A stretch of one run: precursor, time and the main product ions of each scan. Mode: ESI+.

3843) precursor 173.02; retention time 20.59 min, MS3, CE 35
85.963 <50> | 86.960 <100> | 117.066 <6> | 128.082 <77> | 143.043 <9> | 155.442 <6>

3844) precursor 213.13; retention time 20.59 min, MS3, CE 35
185.089 <100>

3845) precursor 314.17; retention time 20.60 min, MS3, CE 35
201.046 <100> | 215.097 <18> | 229.222 <13> | 243.197 <85>

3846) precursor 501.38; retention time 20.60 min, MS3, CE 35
439.341 <6> | 457.310 <13> | 465.352 <16> | 466.366 <13> | 483.349 <100> | 484.409 <28>

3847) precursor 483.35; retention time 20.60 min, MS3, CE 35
254.377 <5> | 264.296 <4> | 272.237 <4> | 309.383 <7> | 405.325 <8> | 431.493 <8> | 439.390 <47> | 440.504 <5> | 448.265 <5> | 465.285 <100> | 466.463 <53>

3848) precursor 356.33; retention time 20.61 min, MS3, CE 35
229.176 <11> | 233.455 <5> | 242.272 <8> | 272.200 <8> | 338.823 <15> | 347.462 <100>

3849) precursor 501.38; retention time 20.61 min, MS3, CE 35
439.339 <14> | 440.295 <4> | 457.427 <18> | 465.418 <19> | 466.380 <17> | 483.362 <100> | 484.419 <32>

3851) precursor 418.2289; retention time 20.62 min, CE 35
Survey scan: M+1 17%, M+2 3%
230.106 <5> | 248.192 <8> | 299.159 <25> | 400.238 <100> | 401.346 <5>

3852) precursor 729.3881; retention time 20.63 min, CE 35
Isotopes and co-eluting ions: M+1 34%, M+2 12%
457.333 <9> | 465.326 <4> | 483.376 <24> | 484.347 <7> | 501.384 <100> | 685.483 <18> | 711.447 <13> | 712.456 <7>

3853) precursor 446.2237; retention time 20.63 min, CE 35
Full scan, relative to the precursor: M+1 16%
208.025 <5> | 225.167 <21> | 242.016 <100> | 299.108 <10> | 313.181 <10> | 371.239 <24> | 410.295 <5> | 411.303 <14> | 427.395 <10> | 428.252 <50> | 429.211 <19>

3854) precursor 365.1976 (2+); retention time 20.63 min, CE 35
183.041 <6> | 200.984 <8> | 229.051 <32> | 242.161 <10> | 251.192 <11> | 272.254 <9> | 347.568 <18> | 356.250 <93> | 356.909 <18> | 373.332 <16> | 440.231 <5> | 458.213 <7> | 483.429 <5> | 501.380 <100> | 616.471 <18>

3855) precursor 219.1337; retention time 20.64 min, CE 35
131.997 <42> | 173.081 <84> | 201.032 <100>

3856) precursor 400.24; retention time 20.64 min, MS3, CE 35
171.077 <4> | 212.065 <23> | 213.074 <31> | 230.128 <37> | 270.270 <9> | 287.150 <23> | 299.248 <32> | 339.017 <6> | 365.208 <9> | 382.289 <26> | 383.285 <100>

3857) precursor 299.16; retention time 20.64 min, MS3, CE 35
85.989 <13> | 100.977 <93> | 129.005 <14> | 171.033 <100> | 172.166 <12> | 185.940 <5> | 188.026 <6> | 214.036 <5> | 254.259 <6> | 264.308 <5> | 271.215 <39> | 281.068 <18> | 282.186 <75>

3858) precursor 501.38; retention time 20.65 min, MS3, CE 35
255.226 <5> | 439.391 <9> | 457.353 <22> | 465.372 <18> | 466.446 <15> | 483.390 <100> | 484.358 <32>

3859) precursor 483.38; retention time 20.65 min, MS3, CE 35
212.172 <6> | 255.104 <8> | 272.195 <4> | 309.344 <9> | 423.151 <5> | 439.324 <27> | 440.304 <12> | 447.438 <10> | 465.346 <100> | 466.417 <61>

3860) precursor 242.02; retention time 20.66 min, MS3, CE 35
86.006 <48> | 130.860 <13> | 213.604 <6> | 224.431 <10> | 225.136 <100>

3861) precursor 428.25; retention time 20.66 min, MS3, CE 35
343.246 <15> | 410.378 <6> | 411.232 <100>

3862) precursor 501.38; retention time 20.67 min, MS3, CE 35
439.421 <8> | 440.298 <5> | 457.378 <24> | 465.318 <18> | 466.310 <15> | 483.321 <100> | 484.364 <37>

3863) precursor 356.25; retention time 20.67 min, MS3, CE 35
229.102 <16> | 233.551 <10> | 242.135 <8> | 272.273 <10> | 333.896 <8> | 338.655 <15> | 347.526 <100>

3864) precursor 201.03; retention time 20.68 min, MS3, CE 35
155.027 <6> | 172.244 <12> | 173.044 <100> | 183.039 <4>

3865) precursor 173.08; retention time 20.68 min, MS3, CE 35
85.983 <39> | 86.885 <100> | 116.912 <6> | 128.059 <55> | 142.971 <6> | 156.013 <6>

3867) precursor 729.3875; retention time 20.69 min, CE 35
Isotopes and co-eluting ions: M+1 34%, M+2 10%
457.343 <10> | 465.351 <6> | 483.382 <22> | 484.394 <7> | 501.369 <100> | 685.412 <13> | 711.380 <12> | 712.569 <8>

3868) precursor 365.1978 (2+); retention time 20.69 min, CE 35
183.044 <5> | 201.127 <7> | 229.105 <28> | 242.218 <7> | 251.142 <9> | 272.233 <7> | 347.234 <11> | 347.867 <8> | 356.366 <100> | 373.283 <15> | 458.198 <5> | 483.375 <6> | 501.392 <81> | 502.454 <6> | 616.419 <17>

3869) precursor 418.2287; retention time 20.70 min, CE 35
218.155 <5> | 230.118 <5> | 248.166 <5> | 299.136 <21> | 400.232 <100> | 401.223 <7>

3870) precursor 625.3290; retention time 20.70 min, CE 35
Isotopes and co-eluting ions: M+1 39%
397.283 <7> | 470.256 <6> | 607.366 <100> | 608.349 <5>

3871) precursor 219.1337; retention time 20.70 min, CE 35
132.062 <39> | 173.005 <77> | 201.003 <100>

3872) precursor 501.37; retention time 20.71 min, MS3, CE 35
439.350 <6> | 440.348 <5> | 457.376 <18> | 465.338 <20> | 466.425 <16> | 483.338 <100> | 484.361 <24>

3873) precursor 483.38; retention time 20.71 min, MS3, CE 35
212.131 <4> | 405.540 <6> | 439.422 <28> | 440.368 <10> | 447.421 <4> | 448.366 <8> | 465.369 <100> | 466.384 <53>

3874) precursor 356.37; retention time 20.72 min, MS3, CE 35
229.160 <11> | 233.738 <5> | 242.196 <9> | 272.227 <9> | 338.741 <18> | 347.453 <100> | 348.365 <5>

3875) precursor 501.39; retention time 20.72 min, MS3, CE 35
439.325 <7> | 457.370 <16> | 465.299 <16> | 466.388 <16> | 483.366 <100> | 484.376 <37>

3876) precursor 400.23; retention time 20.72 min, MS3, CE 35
171.029 <5> | 212.064 <30> | 213.101 <29> | 230.063 <33> | 287.109 <25> | 299.198 <29> | 315.146 <6> | 339.308 <7> | 365.328 <9> | 382.248 <32> | 383.216 <100>

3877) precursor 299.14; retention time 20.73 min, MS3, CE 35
85.827 <6> | 100.972 <83> | 128.809 <16> | 142.989 <10> | 156.053 <5> | 170.911 <81> | 185.653 <6> | 188.045 <17> | 254.210 <5> | 271.267 <22> | 280.982 <6> | 282.103 <100>

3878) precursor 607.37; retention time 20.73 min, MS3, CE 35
221.162 <5> | 242.156 <9> | 248.120 <22> | 249.194 <13> | 266.288 <13> | 267.160 <24> | 284.150 <10> | 296.183 <7> | 324.014 <10> | 341.243 <6> | 348.275 <6> | 351.384 <5> | 362.248 <5> | 366.131 <4> | 397.345 <37> | 452.230 <6> | 477.310 <7> | 545.565 <7> | 561.321 <29> | 562.432 <13> | 563.618 <6> | 579.336 <11> | 589.365 <100> | 590.410 <49>

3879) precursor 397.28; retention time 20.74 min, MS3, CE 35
156.082 <100> | 208.045 <4> | 242.135 <30> | 245.375 <6> | 284.028 <8> | 362.170 <19> | 379.327 <7> | 380.250 <44>

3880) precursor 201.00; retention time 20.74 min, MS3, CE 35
155.087 <5> | 172.119 <6> | 173.029 <100>

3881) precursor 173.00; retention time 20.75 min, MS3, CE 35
85.933 <33> | 86.929 <100> | 116.957 <5> | 128.078 <67> | 138.027 <5> | 143.139 <8>

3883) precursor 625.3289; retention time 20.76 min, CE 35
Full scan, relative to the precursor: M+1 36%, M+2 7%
284.047 <4> | 397.323 <6> | 470.253 <7> | 589.355 <4> | 607.388 <100> | 608.432 <4>

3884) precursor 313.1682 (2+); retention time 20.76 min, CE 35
284.109 <10> | 304.183 <100> | 324.176 <5>

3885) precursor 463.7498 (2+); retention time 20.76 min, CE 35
356.797 <100> | 454.818 <9> | 712.451 <15>

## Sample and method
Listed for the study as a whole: food metagenome, blank sample
MS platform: LTQ-FT (Thermo Fisher Scientific)
Run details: food: Natto; organism: food metagenome
Data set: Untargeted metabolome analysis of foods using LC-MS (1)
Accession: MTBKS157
